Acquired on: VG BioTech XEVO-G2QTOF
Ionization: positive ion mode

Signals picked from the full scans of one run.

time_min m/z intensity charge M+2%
10.25 176.094 1.5e2 - -
10.25 186.984 3.3e2 - -
10.25 142.122 2.5e2 - -
10.25 148.061 2.0e2 - -
10.26 112.519 2.8e2 - -
10.26 141.983 2.8e2 - -
10.26 190.961 2.2e2 - -
10.26 160.984 1.3e2 - -
10.26 140.997 2.4e2 - -
10.26 160.097 1.6e2 - -
10.26 158.961 1.4e2 - -
10.27 281.249 2.0e2 - -
10.27 149.934 2.0e2 - -
10.28 147.932 2.3e2 - -
10.28 110.019 1.7e2 - -
10.29 279.230 1.6e2 - -
10.29 224.167 1.4e2 - -
10.29 147.928 2.0e2 - -
10.29 85.076 1.6e2 - -
10.29 171.149 1.5e2 - -
10.29 182.967 1.5e2 - -
10.29 143.959 1.2e2 - -
10.30 186.980 2.9e2 - -
10.33 142.122 2.3e2 - -
10.33 267.269 1.3e2 - -
10.33 279.094 1.2e2 - -
10.33 91.506 3.2e2 - -
10.33 112.519 2.7e2 - -
10.34 268.081 2.1e2 - -
10.34 163.038 4.7e2 - -
10.34 223.988 3.3e2 - -
10.34 130.050 1.8e2 - -
10.35 156.992 2.3e2 - -
10.35 449.113 2.1e2 - -
10.35 409.273 1.7e2 - -
10.35 267.264 2.4e2 - -
10.35 106.085 1.6e2 - -
10.35 251.179 1.2e2 - -
10.36 279.228 1.6e2 - -
10.36 151.037 1.5e2 - -
10.37 281.247 2.0e2 - -
10.37 147.928 1.4e2 - -
10.37 141.984 2.4e2 - -
10.37 267.270 2.2e2 - -
10.37 190.956 1.7e2 - -
10.37 147.934 1.9e2 - -
10.37 227.202 1.4e2 - -
10.38 178.988 1.4e2 - -
10.38 284.914 1.7e2 - -
10.38 165.981 1.4e2 - -
10.38 102.129 1.4e2 - -
10.38 355.107 1.3e2 - -
10.39 224.166 1.8e2 - -
10.39 104.104 1.2e2 - -
10.39 94.046 2.0e2 - -
10.39 156.991 2.0e2 - -
10.39 101.072 1.8e2 - -
10.40 148.061 2.8e2 - -
10.40 147.930 2.4e2 - -
10.40 321.217 1.4e2 - -
10.41 297.238 2.1e2 - -
10.41 174.956 1.2e2 - -
10.41 142.123 1.8e2 - -
10.42 158.959 1.5e2 - -
10.42 90.500 1.5e2 - -
10.42 355.100 1.2e2 - -
10.43 224.164 1.5e2 - -
10.43 151.035 1.3e2 - -
10.43 284.913 2.5e2 - -
10.43 284.263 1.6e2 - -
10.44 255.226 2.0e2 - -
10.44 140.992 1.8e2 - -
10.44 149.025 1.5e2 - -
10.44 101.069 2.1e2 - -
10.44 267.267 2.1e2 - -
10.45 182.961 2.0e2 - -
10.45 195.992 1.8e2 - -
10.45 256.916 1.5e2 - -
10.45 188.959 1.6e2 - -
10.45 281.246 1.9e2 - -
10.45 267.264 1.7e2 - -
10.45 313.905 1.4e2 - -
10.46 301.217 3.9e2 - -
10.46 141.982 3.2e2 - -
10.46 94.043 2.4e2 - -
10.46 148.060 2.6e2 - -
10.46 190.953 1.6e2 - -
10.46 109.520 1.6e2 - -
10.46 130.046 1.2e2 - -
10.47 186.980 4.2e2 - -
10.47 149.929 1.9e2 - -
10.47 255.204 2.2e2 - -
10.47 132.530 1.4e2 - -
10.47 112.514 1.3e2 - -
10.50 301.213 4.5e2 1 -
10.50 110.019 2.4e2 - -
10.50 355.106 2.2e2 - -
10.50 156.990 1.9e2 - -
10.50 439.189 1.6e2 - -
10.50 163.039 4.6e2 - -
